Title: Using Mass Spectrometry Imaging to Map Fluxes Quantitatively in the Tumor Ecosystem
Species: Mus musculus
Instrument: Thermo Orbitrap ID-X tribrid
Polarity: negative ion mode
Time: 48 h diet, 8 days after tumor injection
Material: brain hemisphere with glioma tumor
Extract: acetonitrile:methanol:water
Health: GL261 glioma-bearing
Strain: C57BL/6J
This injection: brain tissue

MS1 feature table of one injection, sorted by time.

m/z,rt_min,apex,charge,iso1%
134.047,4.20,6.0e3,-,-
173.057,4.20,3.3e3,-,-
117.001,4.20,2.3e3,-,-
174.060,4.20,2.3e3,-,-
79.030,4.20,2.2e3,-,-
307.054,4.20,2.2e3,-,-
91.040,4.20,2.1e3,-,-
155.866,4.20,2.0e3,-,-
397.081,4.20,1.9e3,-,-
139.043,4.23,3.8e4,-,-
149.045,4.23,1.4e4,-,-
71.014,4.23,1.0e4,-,-
94.925,4.23,9.0e3,-,-
119.035,4.23,9.0e3,-,-
227.003,4.23,7.8e3,-,-
178.074,4.23,6.9e3,-,-
177.070,4.23,6.1e3,-,-
227.005,4.23,5.9e3,-,-
187.098,4.23,5.5e3,-,-
232.033,4.23,4.3e3,-,-
230.998,4.23,4.0e3,-,-
124.988,4.23,4.0e3,-,-
227.007,4.23,3.4e3,-,-
132.030,4.23,3.4e3,-,-
134.897,4.23,3.3e3,-,-
227.996,4.23,3.2e3,-,-
227.202,4.23,3.1e3,-,-
103.043,4.23,2.3e3,-,-
230.006,4.26,2.4e4,-,-
91.021,4.26,2.0e4,-,-
138.040,4.26,1.0e4,-,-
103.022,4.26,5.0e3,-,-
116.934,4.26,3.5e3,-,-
142.998,4.29,3.5e4,1,6
235.014,4.29,3.5e4,-,-
208.935,4.29,2.8e4,-,-
119.035,4.29,2.2e4,-,-
98.967,4.29,2.1e4,-,-
136.033,4.29,1.5e4,-,-
125.900,4.29,1.3e4,-,-
228.009,4.29,1.2e4,-,-
331.070,4.29,1.1e4,-,-
137.036,4.29,1.0e4,-,-
708.350,4.29,9.5e3,3,73
232.004,4.29,8.7e3,-,-
614.538,4.29,6.2e3,-,-
148.015,4.29,4.3e3,-,-
327.056,4.29,3.8e3,-,-
116.025,4.29,3.1e3,-,-
130.957,4.29,2.8e3,-,-
243.017,4.29,2.8e3,-,-
245.007,4.29,2.7e3,-,-
819.385,4.29,2.2e3,3,143
330.919,4.29,2.2e3,-,-
161.009,4.29,2.1e3,-,-
176.019,4.29,2.0e3,-,-
330.068,4.29,2.0e3,-,-
234.030,4.29,1.8e3,-,-
135.030,4.32,3.8e4,-,-
132.868,4.32,3.6e4,-,-
111.009,4.32,2.8e4,1,9
91.031,4.32,2.4e4,-,-
92.928,4.32,2.1e4,-,-
134.865,4.32,1.7e4,-,-
232.013,4.32,1.6e4,-,-
246.057,4.32,1.2e4,-,-
210.932,4.32,1.2e4,-,-
231.010,4.32,1.2e4,-,-
163.061,4.32,9.3e3,-,-
136.863,4.32,9.2e3,-,-
196.065,4.32,8.7e3,-,-
179.029,4.32,8.7e3,-,-
187.061,4.32,8.3e3,-,-
312.908,4.32,5.9e3,-,-
75.009,4.32,5.7e3,-,-
234.010,4.32,4.8e3,-,-
174.957,4.32,4.6e3,-,-
169.834,4.32,4.5e3,-,-
174.012,4.32,4.4e3,-,-
83.014,4.32,4.4e3,-,-
98.025,4.32,3.7e3,-,-
117.019,4.32,3.7e3,-,-
248.054,4.32,3.5e3,-,-
320.994,4.32,3.4e3,-,-
163.025,4.32,3.4e3,-,-
314.906,4.32,3.2e3,-,-
227.009,4.32,3.1e3,-,-
209.934,4.32,2.8e3,-,-
152.047,4.32,2.6e3,-,-
288.778,4.32,2.6e3,-,-
288.909,4.32,2.6e3,-,-
172.001,4.32,2.6e3,-,-
205.083,4.32,2.5e3,-,-
154.087,4.32,2.3e3,-,-
77.015,4.32,2.3e3,-,-
311.912,4.32,2.2e3,-,-
143.071,4.32,2.2e3,-,-
235.021,4.32,2.0e3,-,-
96.922,4.32,1.9e3,-,-
171.832,4.32,1.8e3,-,-
225.026,4.32,1.8e3,-,-
179.056,4.36,2.4e4,-,-
195.811,4.36,1.5e4,-,-
199.805,4.36,1.1e4,-,-
266.090,4.36,1.1e4,1,11
181.028,4.36,8.5e3,-,-
199.038,4.36,8.2e3,-,-
148.042,4.36,7.4e3,-,-
173.494,4.36,6.5e3,-,-
286.912,4.36,5.9e3,-,-
162.839,4.36,3.9e3,-,-
215.033,4.36,3.4e3,-,-
162.982,4.36,3.3e3,-,-
201.035,4.36,2.7e3,-,-
279.049,4.36,2.4e3,-,-
80.965,4.39,2.6e3,-,-
163.061,4.42,3.6e4,1,5
123.902,4.42,2.8e4,-,-
75.009,4.42,5.5e3,-,-
130.023,4.42,4.8e3,-,-
116.927,4.42,4.0e3,-,-
93.019,4.42,3.3e3,-,-
174.012,4.42,2.5e3,-,-
169.081,4.42,2.2e3,-,-
93.001,4.45,2.1e4,-,-
181.029,4.45,1.8e4,1,18
85.030,4.45,1.2e4,-,-
190.036,4.45,1.1e4,-,-
125.900,4.45,9.8e3,-,-
236.005,4.45,9.2e3,-,-
134.036,4.45,8.8e3,-,-
183.035,4.45,5.6e3,-,-
191.016,4.45,4.3e3,-,-
254.010,4.45,2.8e3,-,-
372.971,4.45,2.6e3,-,-
209.067,4.45,2.5e3,-,-
180.059,4.45,2.4e3,-,-
347.025,4.45,2.1e3,-,-
88.004,4.45,1.9e3,-,-
255.229,4.45,1.8e3,-,-
194.906,4.48,3.0e4,-,-
128.035,4.48,1.2e4,-,-
272.883,4.48,6.7e3,-,-
276.932,4.48,6.6e3,-,-
134.047,4.48,5.7e3,-,-
383.046,4.48,5.6e3,1,20
78.967,4.48,4.9e3,-,-
322.009,4.48,4.9e3,-,-
195.906,4.48,4.5e3,-,-
147.028,4.48,4.2e3,-,-
257.026,4.48,3.6e3,-,-
103.022,4.48,3.3e3,-,-
258.921,4.48,3.2e3,-,-
390.981,4.48,3.1e3,-,-
253.032,4.48,2.9e3,-,-
450.947,4.48,2.2e3,-,-
328.964,4.48,2.0e3,-,-
365.036,4.48,2.0e3,-,-
614.284,4.48,2.0e3,-,-
338.895,4.48,1.9e3,-,-
361.007,4.48,1.9e3,-,-
283.030,4.48,1.8e3,-,-
192.911,4.48,1.7e3,-,-
260.036,4.51,1.0e4,-,-
383.048,4.51,4.9e3,1,23
100.986,4.51,3.7e3,-,-
335.902,4.51,2.5e3,-,-
175.072,4.51,2.3e3,-,-
91.040,4.51,2.2e3,-,-
371.084,4.51,2.1e3,-,-
90.019,4.51,2.1e3,-,-
116.928,4.55,3.5e4,-,-
95.980,4.55,3.2e4,-,-
75.962,4.55,1.7e4,-,-
77.970,4.55,9.4e3,1,12
114.936,4.55,8.4e3,-,-
130.931,4.55,8.1e3,-,-
88.040,4.55,7.9e3,-,-
157.123,4.55,7.7e3,1,14
194.940,4.55,5.5e3,-,-
603.784,4.55,5.1e3,2,107
173.957,4.55,5.0e3,-,-
155.947,4.55,4.2e3,-,-
178.051,4.55,3.9e3,-,-
257.083,4.55,3.9e3,-,-
170.997,4.55,3.6e3,-,-
101.061,4.55,3.0e3,-,-
253.218,4.55,2.9e3,-,-
337.898,4.55,2.4e3,-,-
239.140,4.55,2.1e3,-,-
806.045,4.55,1.9e3,3,103
222.098,4.58,5.4e3,-,-
116.050,4.58,5.3e3,-,-
192.023,4.58,4.4e3,-,-
401.058,4.58,4.2e3,-,-
255.076,4.58,3.1e3,-,-
126.903,4.58,3.0e3,-,-
805.384,4.58,2.9e3,3,110
176.929,4.58,2.4e3,-,-
256.080,4.58,2.2e3,-,-
